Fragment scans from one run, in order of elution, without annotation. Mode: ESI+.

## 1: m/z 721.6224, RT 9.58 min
(59.0619, 14),
(451.2139, 8),
(527.5294, 2),
(580.5234, 2),
(704.7112, 3),
(704.7366, 2),
(704.7590, 2),
(721.6185, 100)

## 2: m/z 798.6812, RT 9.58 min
(155.0693, 7),
(197.0800, 3),
(199.0834, 3),
(217.0163, 11),
(227.0530, 62),
(259.0799, 14),
(411.0433, 29),
(465.3213, 3),
(497.3467, 6),
(511.3585, 67),
(605.0720, 9),
(749.6251, 6),
(781.6522, 71),
(798.6722, 100)

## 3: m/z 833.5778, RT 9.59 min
(184.0693, 1),
(265.0164, 1),
(281.0543, 2),
(282.0441, 1),
(285.0075, 1),
(355.0701, 10),
(356.0580, 1),
(356.0726, 2),
(430.0895, 1),
(550.4838, 3),
(639.1469, 5),
(650.5228, 4),
(833.5897, 100)

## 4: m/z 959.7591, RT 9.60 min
(59.0634, 100),
(313.2757, 27),
(600.5120, 30),
(623.4848, 31),
(623.4957, 35),
(623.5072, 39),
(624.5016, 23),
(624.5186, 75),
(899.5847, 19),
(942.7018, 90),
(942.7452, 47),
(956.7288, 38)

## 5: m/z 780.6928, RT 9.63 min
(59.0639, 10),
(184.0721, 14),
(223.0570, 9),
(463.2919, 10),
(475.3300, 21),
(492.3383, 10),
(493.3363, 12),
(597.4852, 16),
(660.5890, 15),
(721.4774, 14),
(745.6204, 100),
(763.5497, 9),
(763.6265, 12),
(780.6912, 75)

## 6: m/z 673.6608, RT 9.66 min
(301.2876, 4),
(319.2977, 11),
(336.3287, 18),
(338.3408, 31),
(369.3298, 3),
(399.3270, 4),
(613.2282, 3),
(638.6478, 5),
(656.6282, 100)

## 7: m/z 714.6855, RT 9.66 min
(59.0624, 100),
(369.3461, 18),
(579.5228, 23),
(632.5706, 48),
(697.5133, 50),
(697.5748, 38)

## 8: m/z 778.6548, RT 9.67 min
(221.0480, 12),
(237.0430, 9),
(253.0355, 4),
(473.3268, 16),
(491.3345, 17),
(505.4292, 4),
(575.4977, 8),
(743.6169, 100),
(743.7565, 4),
(760.6605, 3),
(760.7451, 3),
(761.6245, 24),
(761.7093, 4),
(778.6605, 78)

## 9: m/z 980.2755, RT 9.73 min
(207.0330, 1),
(221.0834, 3),
(281.0498, 7),
(295.1020, 1),
(299.0610, 2),
(341.0149, 4),
(355.0678, 9),
(359.0254, 1),
(369.1181, 1),
(415.0353, 2),
(429.0872, 13),
(503.1038, 11),
(963.2432, 2),
(980.2729, 100)

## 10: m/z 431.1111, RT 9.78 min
(116.9676, 22),
(134.9769, 4),
(152.9867, 4),
(195.0355, 64),
(237.0819, 100),
(431.1171, 8)

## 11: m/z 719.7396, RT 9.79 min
(59.0622, 24),
(123.1167, 1),
(384.3679, 2),
(429.3764, 1),
(430.3800, 1),
(446.3713, 2),
(604.5320, 1),
(659.5850, 2),
(677.6248, 4),
(684.6674, 1),
(701.7000, 1),
(702.4105, 2),
(702.7146, 10),
(719.7304, 100)

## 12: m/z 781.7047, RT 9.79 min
(59.0628, 8),
(464.2890, 2),
(475.3247, 3),
(493.3436, 2),
(494.3404, 2),
(508.4401, 3),
(510.4502, 2),
(598.5101, 2),
(699.6682, 2),
(721.4681, 5),
(722.4882, 9),
(743.4529, 2),
(746.6224, 14),
(781.6980, 100)

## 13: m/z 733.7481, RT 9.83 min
(59.0634, 23),
(154.1214, 1),
(195.0476, 4),
(369.3498, 13),
(370.3500, 14),
(371.3501, 4),
(673.6527, 5),
(698.5869, 14),
(716.5758, 5),
(716.6681, 15),
(716.7207, 10),
(733.7477, 100)

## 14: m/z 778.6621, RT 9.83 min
(221.0474, 17),
(237.0429, 12),
(473.3289, 17),
(479.4121, 12),
(481.4225, 10),
(491.3386, 17),
(505.4238, 16),
(507.4388, 29),
(519.4415, 10),
(521.4575, 22),
(549.4827, 25),
(577.5158, 28),
(743.6171, 100),
(761.6268, 32)

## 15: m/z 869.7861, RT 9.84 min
(261.2192, 6),
(263.2346, 3),
(570.4550, 4),
(571.4678, 50),
(572.4719, 99),
(573.4837, 47),
(574.4871, 91),
(597.4831, 45),
(598.4867, 100),
(599.5008, 9),
(600.5012, 21),
(834.6978, 9),
(852.7095, 90),
(866.9446, 4)

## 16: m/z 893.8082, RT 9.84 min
(285.2195, 7),
(311.2533, 8),
(547.4684, 43),
(548.4715, 62),
(573.4839, 58),
(574.4877, 100),
(595.4672, 11),
(596.4716, 22),
(598.4863, 10),
(620.4686, 9),
(621.4832, 19),
(622.4871, 46),
(648.5016, 8),
(876.7080, 55)

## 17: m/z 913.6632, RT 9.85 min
(547.4684, 2),
(548.4724, 3),
(573.4867, 4),
(574.4907, 3),
(578.5231, 2),
(596.4766, 1),
(600.5095, 2),
(601.5225, 6),
(602.5209, 13),
(603.5357, 2),
(622.4966, 2),
(896.7149, 2),
(896.7483, 3),
(913.6581, 100)

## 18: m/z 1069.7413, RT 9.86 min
(116.9677, 5),
(195.0347, 93),
(874.6944, 5),
(875.6920, 20),
(1069.7324, 100)

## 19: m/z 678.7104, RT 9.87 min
(227.1988, 3),
(255.2314, 4),
(283.2614, 4),
(297.2789, 4),
(311.2879, 5),
(339.3438, 12),
(340.3476, 9),
(341.3479, 5),
(353.3389, 5),
(369.3519, 23),
(437.4384, 4),
(643.6705, 8),
(661.6654, 100),
(678.7039, 73)

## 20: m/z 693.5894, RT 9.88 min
(59.0626, 17),
(213.1781, 3),
(369.3640, 4),
(600.2186, 3),
(633.2064, 7),
(661.5249, 12),
(675.4022, 3),
(676.6535, 3),
(676.7086, 12),
(693.5909, 100)

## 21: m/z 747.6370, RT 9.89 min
(59.0623, 11),
(184.0725, 1),
(687.4010, 1),
(729.7311, 1),
(730.5758, 1),
(730.7139, 3),
(745.2493, 1),
(747.6374, 100)

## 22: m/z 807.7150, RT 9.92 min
(59.0634, 7),
(184.0717, 3),
(264.2695, 2),
(510.4674, 1),
(533.4654, 2),
(576.5031, 2),
(577.5184, 2),
(687.6598, 5),
(789.7502, 2),
(789.7899, 2),
(790.6618, 4),
(797.6490, 4),
(797.6791, 2),
(807.7115, 100)

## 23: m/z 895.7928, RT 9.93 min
(573.4847, 5),
(574.4893, 7),
(595.4715, 8),
(596.4735, 16),
(597.4855, 53),
(598.4891, 100),
(599.5021, 38),
(600.5045, 74),
(601.5175, 4),
(602.5181, 10),
(623.4989, 6),
(624.5043, 11),
(860.7177, 9),
(878.7286, 83)

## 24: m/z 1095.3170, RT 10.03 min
(59.0628, 3),
(195.0336, 3),
(899.6938, 5),
(899.7159, 2),
(900.7111, 53),
(901.7170, 13),
(999.7830, 2),
(1095.3176, 100)

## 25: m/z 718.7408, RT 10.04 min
(603.5511, 4),
(683.6846, 11),
(701.7068, 100),
(718.7416, 31)

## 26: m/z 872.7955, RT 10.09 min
(571.4682, 7),
(572.4714, 22),
(573.4803, 46),
(574.4872, 75),
(575.4924, 100),
(576.5031, 66),
(577.5061, 70),
(597.4825, 14),
(598.4872, 47),
(599.4930, 68),
(600.5029, 42),
(601.5067, 54),
(837.7186, 13),
(855.7283, 94)

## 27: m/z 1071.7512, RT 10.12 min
(116.9688, 5),
(195.0357, 99),
(876.7095, 6),
(877.7124, 30),
(1071.7461, 100)

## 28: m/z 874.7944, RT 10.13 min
(521.4545, 17),
(547.4743, 23),
(549.4867, 37),
(575.4937, 46),
(576.4984, 46),
(577.5073, 56),
(578.5064, 26),
(580.5256, 13),
(599.4867, 14),
(600.5018, 28),
(601.4912, 15),
(601.5123, 19),
(602.5147, 13),
(857.7319, 100)

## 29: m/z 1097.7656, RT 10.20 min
(116.9686, 5),
(195.0357, 96),
(902.7216, 13),
(903.7271, 49),
(1097.7678, 100)

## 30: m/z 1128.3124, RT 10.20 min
(221.0851, 3),
(281.0522, 3),
(295.1033, 2),
(299.0572, 1),
(341.0215, 2),
(355.0692, 11),
(369.1219, 1),
(415.0345, 1),
(429.0866, 12),
(503.1024, 4),
(577.1167, 2),
(1111.2681, 1),
(1111.3114, 1),
(1128.3046, 100)

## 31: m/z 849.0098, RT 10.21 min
(547.4687, 14),
(548.4730, 44),
(549.4789, 62),
(550.4880, 66),
(551.4910, 68),
(573.4850, 20),
(574.4885, 66),
(575.4931, 90),
(576.5027, 89),
(577.5062, 100),
(601.5143, 6),
(602.5193, 22),
(603.5228, 30),
(831.7289, 30)

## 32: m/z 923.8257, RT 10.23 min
(313.2539, 14),
(575.4995, 57),
(576.5025, 82),
(601.5158, 35),
(602.5192, 60),
(604.5341, 16),
(623.4989, 24),
(624.5035, 45),
(625.5150, 35),
(626.5178, 63),
(649.5152, 30),
(650.5181, 63),
(652.5338, 28),
(906.7545, 100)

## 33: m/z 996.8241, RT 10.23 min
(293.2277, 4),
(311.2363, 3),
(313.2522, 4),
(339.2918, 5),
(623.5039, 8),
(649.5133, 68),
(651.5317, 100),
(653.5434, 5),
(697.5139, 13),
(723.5308, 10),
(979.6667, 5),
(979.7680, 21),
(993.5827, 5)

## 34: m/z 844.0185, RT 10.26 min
(173.1362, 100),
(598.4918, 34)

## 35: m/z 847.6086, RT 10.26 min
(547.4683, 20),
(548.4726, 30),
(549.4844, 43),
(550.4875, 63),
(551.4984, 11),
(552.5018, 18),
(573.4841, 58),
(574.4879, 99),
(575.4996, 61),
(576.5027, 100),
(578.5181, 11),
(601.5150, 9),
(602.5192, 18),
(830.7265, 21)

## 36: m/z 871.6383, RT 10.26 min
(313.2750, 17),
(549.4813, 16),
(550.4860, 20),
(551.4979, 68),
(552.5059, 100),
(573.4837, 21),
(574.4885, 21),
(575.5029, 31),
(576.5036, 22),
(597.4829, 24),
(598.4875, 50),
(604.5338, 12),
(854.7252, 21),
(854.7515, 14)

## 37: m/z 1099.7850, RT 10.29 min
(116.9674, 4),
(195.0355, 88),
(904.7368, 9),
(905.7385, 37),
(1099.7781, 100)

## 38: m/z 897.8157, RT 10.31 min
(311.2355, 8),
(312.2395, 4),
(313.2733, 7),
(314.2759, 4),
(551.5005, 73),
(552.5035, 100),
(576.5021, 4),
(577.5150, 16),
(578.5192, 28),
(598.4861, 6),
(623.4995, 30),
(624.5020, 61),
(880.7388, 31),
(894.8823, 4)

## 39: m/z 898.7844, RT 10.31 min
(261.2209, 7),
(263.2364, 9),
(339.2885, 8),
(552.5043, 8),
(575.4999, 26),
(599.4977, 97),
(601.5128, 100),
(603.5282, 50),
(625.5134, 23),
(627.5304, 15),
(863.7415, 17),
(881.7502, 87),
(895.8915, 8),
(898.7750, 81)

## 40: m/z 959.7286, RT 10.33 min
(601.5100, 3),
(603.5317, 13),
(649.5130, 8),
(651.5248, 5),
(877.7155, 100),
(959.7307, 26)

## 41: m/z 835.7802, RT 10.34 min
(535.4691, 15),
(536.4741, 28),
(537.4835, 33),
(538.4888, 56),
(549.4831, 13),
(550.4886, 24),
(561.4848, 47),
(562.4871, 100),
(563.5004, 19),
(564.5035, 43),
(575.5010, 28),
(576.5024, 67),
(577.5165, 18),
(578.5176, 42)

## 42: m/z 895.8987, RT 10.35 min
(549.4849, 37),
(550.4858, 100),
(575.5112, 53),
(576.5060, 97),
(577.5184, 51),
(579.5321, 61),
(580.5189, 56),
(593.8508, 34),
(813.6794, 35),
(848.6733, 36),
(860.7114, 58),
(878.7352, 93),
(892.9963, 42),
(895.8923, 78)

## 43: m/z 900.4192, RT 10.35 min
(575.5021, 15),
(576.5049, 30),
(577.5128, 19),
(578.5204, 26),
(599.5009, 45),
(600.5047, 100),
(601.5142, 58),
(602.5200, 86),
(603.5284, 37),
(604.5362, 44),
(625.5152, 16),
(626.5198, 41),
(882.7579, 61),
(883.7614, 24)

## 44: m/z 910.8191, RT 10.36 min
(299.2368, 10),
(313.2730, 7),
(339.2882, 11),
(563.4994, 10),
(577.5178, 100),
(589.5171, 39),
(591.5332, 45),
(611.5018, 50),
(613.5190, 7),
(623.5023, 16),
(625.5192, 8),
(637.5174, 53),
(828.7090, 12),
(893.7545, 57)

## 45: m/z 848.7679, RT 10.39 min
(237.2206, 4),
(239.2362, 4),
(265.2517, 7),
(313.2727, 3),
(339.2878, 3),
(549.4822, 100),
(551.5016, 21),
(575.4977, 100),
(577.5125, 93),
(603.5297, 47),
(831.7380, 16),
(846.0434, 6),
(848.7613, 51)

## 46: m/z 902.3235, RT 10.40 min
(577.5112, 21),
(578.5188, 49),
(579.5217, 75),
(580.5250, 56),
(597.8580, 53),
(600.4957, 10),
(601.5071, 25),
(602.5139, 24),
(613.8881, 28),
(626.5190, 14),
(627.5253, 30),
(628.5260, 27),
(884.7659, 33),
(902.3206, 100)

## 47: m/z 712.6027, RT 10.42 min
(147.1166, 4),
(203.1807, 3),
(233.2251, 3),
(243.2083, 4),
(259.2454, 4),
(287.2728, 4),
(367.3401, 20),
(369.3500, 100),
(695.5870, 3),
(712.6012, 34)

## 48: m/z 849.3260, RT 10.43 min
(549.4845, 63),
(550.4889, 8),
(551.5002, 35),
(552.5034, 4),
(575.4993, 100),
(576.5048, 17),
(577.5150, 60),
(578.5206, 8),
(603.5313, 11),
(831.7375, 4)

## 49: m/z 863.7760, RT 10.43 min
(59.0630, 5),
(313.2690, 2),
(549.4827, 11),
(550.4854, 4),
(551.4998, 8),
(552.5135, 3),
(563.4864, 3),
(575.4992, 19),
(576.5024, 13),
(577.5186, 13),
(578.5232, 7),
(581.4917, 2),
(603.5276, 6),
(863.7723, 100)

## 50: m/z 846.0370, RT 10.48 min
(123.1286, 5),
(477.2688, 40),
(563.4879, 11),
(575.3708, 22),
(575.3912, 22),
(577.5090, 55),
(757.6010, 100),
(757.6314, 25),
(785.5820, 25),
(785.6148, 68),
(787.5829, 38),
(827.8419, 13),
(828.7090, 26),
(828.8716, 65)

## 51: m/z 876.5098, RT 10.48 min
(575.5009, 46),
(576.5045, 100),
(577.5107, 66),
(578.5192, 72),
(579.5234, 28),
(601.5170, 33),
(602.5201, 86),
(603.5251, 44),
(604.5350, 22),
(605.5380, 10),
(858.7583, 9),
(859.7603, 11)

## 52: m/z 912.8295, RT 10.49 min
(577.5162, 73),
(589.5151, 40),
(591.5305, 48),
(603.5297, 45),
(607.8514, 51),
(608.8562, 84),
(609.8625, 81),
(610.8663, 75),
(611.8765, 40),
(613.5144, 88),
(615.5317, 35),
(625.5130, 35),
(639.5313, 65),
(895.7659, 100)

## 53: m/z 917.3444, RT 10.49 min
(611.8768, 16),
(612.8818, 100),
(613.8891, 73),
(614.8927, 9),
(917.3389, 90)

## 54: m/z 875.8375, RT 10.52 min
(573.4826, 7),
(574.4872, 12),
(575.4995, 72),
(576.5024, 100),
(577.5145, 57),
(578.5175, 83),
(580.5342, 8),
(601.5151, 60),
(602.5184, 99),
(603.5309, 17),
(604.5335, 34),
(840.7424, 5),
(858.7577, 28),
(872.9615, 6)

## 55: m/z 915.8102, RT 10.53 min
(59.0631, 13),
(592.5246, 1),
(609.8578, 1),
(610.8705, 12),
(611.8768, 14),
(612.8824, 9),
(613.8914, 4),
(616.5302, 1),
(618.5475, 1),
(898.7771, 1),
(898.8096, 1),
(905.7499, 2),
(912.8710, 1),
(915.8071, 100)

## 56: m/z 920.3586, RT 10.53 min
(613.8894, 15),
(614.8895, 42),
(615.8958, 49),
(616.8989, 2),
(920.3531, 100)

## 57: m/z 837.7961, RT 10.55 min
(536.4685, 8),
(537.4832, 23),
(538.4871, 38),
(549.4845, 11),
(550.4896, 18),
(551.4968, 12),
(552.5031, 30),
(563.4996, 60),
(564.5031, 100),
(565.5222, 8),
(566.5189, 20),
(577.5140, 21),
(578.5213, 41),
(580.5375, 9)

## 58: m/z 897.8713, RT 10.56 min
(551.5201, 16),
(575.5010, 26),
(576.5002, 8),
(577.5151, 30),
(589.5131, 100),
(591.5278, 73),
(598.4697, 9),
(599.4905, 12),
(601.5137, 50),
(603.5305, 71),
(615.5226, 14),
(615.5509, 10),
(888.7874, 14),
(897.8743, 64)

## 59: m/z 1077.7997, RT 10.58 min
(116.9681, 5),
(195.0354, 89),
(631.5521, 4),
(882.7593, 4),
(883.7578, 16),
(1077.7980, 100)

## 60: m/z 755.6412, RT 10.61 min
(59.0624, 46),
(369.3393, 9),
(695.5577, 25),
(696.5676, 27),
(755.6325, 100)

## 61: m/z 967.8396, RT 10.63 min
(59.0626, 6),
(618.4992, 2),
(645.5336, 3),
(882.7550, 26),
(885.7667, 1),
(955.7601, 2),
(967.8358, 100)

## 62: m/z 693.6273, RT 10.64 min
(162.1349, 3),
(369.3503, 28),
(370.3532, 91),
(371.3575, 100),
(372.3607, 39),
(676.5975, 3),
(693.6243, 38)

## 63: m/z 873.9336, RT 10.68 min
(204.0748, 37),
(574.4725, 46),
(574.4915, 61),
(576.4994, 100),
(576.5359, 77),
(578.5353, 46),
(600.5089, 24),
(856.7792, 75),
(856.8139, 38)

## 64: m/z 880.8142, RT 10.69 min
(576.4996, 1),
(577.5117, 4),
(578.5166, 14),
(579.5222, 27),
(580.5258, 30),
(581.5293, 17),
(582.5396, 2),
(583.5415, 1),
(604.5380, 6),
(605.5377, 14),
(606.5398, 22),
(607.5448, 14),
(863.7789, 2),
(880.8096, 100)

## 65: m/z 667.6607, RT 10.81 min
(147.1166, 3),
(161.1323, 4),
(369.3508, 75),
(370.3544, 100)

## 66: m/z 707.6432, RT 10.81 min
(59.0630, 51),
(247.2412, 2),
(383.3747, 4),
(384.3698, 11),
(385.3722, 15),
(386.3784, 6),
(707.6384, 100)

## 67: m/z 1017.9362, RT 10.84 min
(161.1326, 2),
(369.3490, 43),
(579.5300, 3),
(647.5740, 2),
(667.5225, 2),
(737.6955, 2),
(857.7500, 2),
(859.7570, 4),
(883.7676, 24),
(935.7950, 19),
(957.7006, 4),
(959.7614, 3),
(959.7976, 8),
(1017.9250, 100)

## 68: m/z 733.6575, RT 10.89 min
(59.0624, 34),
(369.3478, 12),
(580.3517, 3),
(733.6588, 100)

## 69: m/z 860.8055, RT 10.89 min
(559.4937, 9),
(561.5173, 22),
(563.5381, 67),
(565.5524, 58),
(573.4819, 13),
(587.5343, 55),
(589.5515, 15),
(601.5281, 6),
(615.5688, 7),
(828.7878, 19),
(843.7820, 28),
(843.8314, 12),
(843.8767, 6),
(860.7966, 100)

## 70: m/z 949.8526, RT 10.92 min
(59.0632, 24),
(100.1124, 15),
(575.5066, 12),
(601.5260, 33),
(603.5306, 88),
(604.5382, 23),
(605.5493, 35),
(629.5499, 38),
(631.5639, 100),
(633.5788, 42),
(643.5159, 15),
(657.5774, 15),
(883.7835, 14),
(913.8139, 15)

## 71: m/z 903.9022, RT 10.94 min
(253.2531, 7),
(327.2894, 4),
(577.6786, 4),
(579.5294, 39),
(580.9390, 4),
(581.1041, 8),
(601.5043, 7),
(602.5110, 5),
(602.5322, 3),
(603.5308, 54),
(604.5332, 100),
(605.5452, 10),
(606.5486, 5),
(630.5480, 4)

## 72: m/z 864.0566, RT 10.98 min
(563.5346, 56),
(564.5408, 100),
(566.5529, 4),
(577.5158, 6),
(578.5198, 11),
(589.5507, 21),
(590.5547, 45),
(592.5713, 8),
(603.5244, 5),
(604.5306, 11),
(846.7953, 19)

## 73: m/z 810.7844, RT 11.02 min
(184.0719, 10),
(369.3492, 12),
(370.3533, 11),
(381.2235, 8),
(382.2434, 6),
(523.4759, 5),
(537.5239, 100),
(551.5041, 10),
(565.5584, 10),
(749.5904, 6),
(750.5729, 40),
(793.7533, 6),
(793.7902, 5),
(810.7935, 34)

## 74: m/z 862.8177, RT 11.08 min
(561.5211, 13),
(563.5371, 16),
(565.5517, 100),
(575.4997, 17),
(589.5512, 68),
(591.5662, 5),
(603.5309, 7),
(617.5871, 4),
(845.7905, 10),
(862.8141, 75)

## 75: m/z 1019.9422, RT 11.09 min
(369.3505, 29),
(579.5334, 7),
(607.5620, 6),
(825.8104, 45),
(937.8130, 100),
(1019.9395, 92)

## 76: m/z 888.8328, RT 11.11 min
(565.5542, 5),
(573.4801, 5),
(587.5346, 7),
(589.5509, 38),
(591.5667, 65),
(593.5813, 18),
(601.5156, 14),
(603.5308, 3),
(615.5682, 19),
(617.5806, 8),
(856.8251, 6),
(871.8073, 21),
(871.9017, 2),
(888.8231, 100)

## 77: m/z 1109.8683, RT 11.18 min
(116.9673, 4),
(195.0349, 89),
(915.7999, 5),
(915.8356, 3),
(1049.7120, 3),
(1049.8307, 3),
(1109.8582, 100)

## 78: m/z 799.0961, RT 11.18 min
(217.0176, 56),
(393.0307, 3),
(411.0443, 100),
(587.0636, 5),
(605.0743, 30),
(799.1007, 16)

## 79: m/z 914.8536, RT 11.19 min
(565.5508, 31),
(591.5656, 11),
(593.5786, 23),
(599.4978, 28),
(613.5534, 14),
(615.5680, 34),
(617.5807, 100),
(619.5959, 62),
(627.5302, 9),
(629.5327, 6),
(641.5840, 38),
(643.5919, 6),
(882.8399, 26),
(897.8177, 85)

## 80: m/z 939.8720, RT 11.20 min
(311.2379, 5),
(312.2419, 3),
(593.5812, 63),
(594.5870, 100),
(623.4988, 4),
(624.5018, 6),
(637.5519, 4),
(638.5558, 9),
(652.5374, 4),
(665.5795, 9),
(666.5861, 21),
(922.8243, 29)

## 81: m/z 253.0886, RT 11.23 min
(59.0634, 39),
(88.9377, 4),
(116.9682, 79),
(134.9770, 7),
(152.9876, 4),
(195.0353, 100),
(253.0911, 9)

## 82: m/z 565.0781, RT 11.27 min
(116.9685, 4),
(195.0340, 44),
(268.9452, 11),
(311.0031, 14),
(329.0086, 21),
(371.0529, 100),
(565.0744, 8)

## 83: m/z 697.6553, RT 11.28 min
(59.0630, 60),
(397.3819, 11),
(398.3711, 15),
(398.3905, 12),
(582.5261, 14),
(680.4056, 7),
(697.6628, 100)

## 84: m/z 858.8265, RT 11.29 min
(369.3531, 26),
(370.3526, 28),
(557.5248, 6),
(559.5382, 65),
(561.5563, 100),
(563.5728, 25),
(565.5488, 5),
(585.5593, 11),
(737.5658, 6),
(738.5684, 44),
(756.5864, 12),
(798.5059, 10),
(798.5992, 38),
(841.7971, 21)

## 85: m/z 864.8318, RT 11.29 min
(549.4844, 6),
(563.5371, 15),
(565.5507, 86),
(577.5146, 16),
(591.5674, 100),
(593.5815, 22),
(605.5470, 5),
(619.5999, 9),
(847.8050, 16),
(864.8321, 77)

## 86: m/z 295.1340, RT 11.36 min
(116.9680, 61),
(134.9782, 9),
(195.0357, 89),
(237.0818, 100),
(295.1354, 4)

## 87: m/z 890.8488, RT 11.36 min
(575.5027, 15),
(589.5532, 19),
(591.5656, 13),
(593.5825, 98),
(603.5291, 7),
(617.5817, 66),
(619.5991, 8),
(873.8262, 12),
(890.8415, 100)

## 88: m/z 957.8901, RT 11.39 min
(59.0639, 4),
(195.0346, 1),
(237.0726, 1),
(295.1321, 1),
(875.8411, 3),
(940.8866, 2),
(940.9321, 2),
(940.9792, 3),
(957.8826, 100)

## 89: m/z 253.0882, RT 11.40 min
(59.0628, 35),
(88.9378, 3),
(114.9529, 3),
(116.9679, 76),
(134.9781, 7),
(152.9875, 4),
(195.0353, 100),
(253.0874, 12)

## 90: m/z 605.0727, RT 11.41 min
(217.0172, 100),
(411.0461, 58),
(475.3479, 5),
(486.8881, 9),
(605.0689, 11)

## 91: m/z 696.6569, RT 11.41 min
(161.1320, 5),
(177.1660, 5),
(215.1723, 6),
(285.2579, 3),
(327.2261, 5),
(369.3469, 100),
(397.3817, 25),
(579.5509, 7),
(581.5377, 40),
(679.4653, 4),
(696.6543, 26)

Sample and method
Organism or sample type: Mus musculus
Health: diabetic
Method: positive ion mode
Genotype: db/db diabetic
Material: Plasma
Title: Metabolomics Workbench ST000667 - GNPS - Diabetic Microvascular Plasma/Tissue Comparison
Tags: Metabolomics Workbench, ST000667, MS analysis
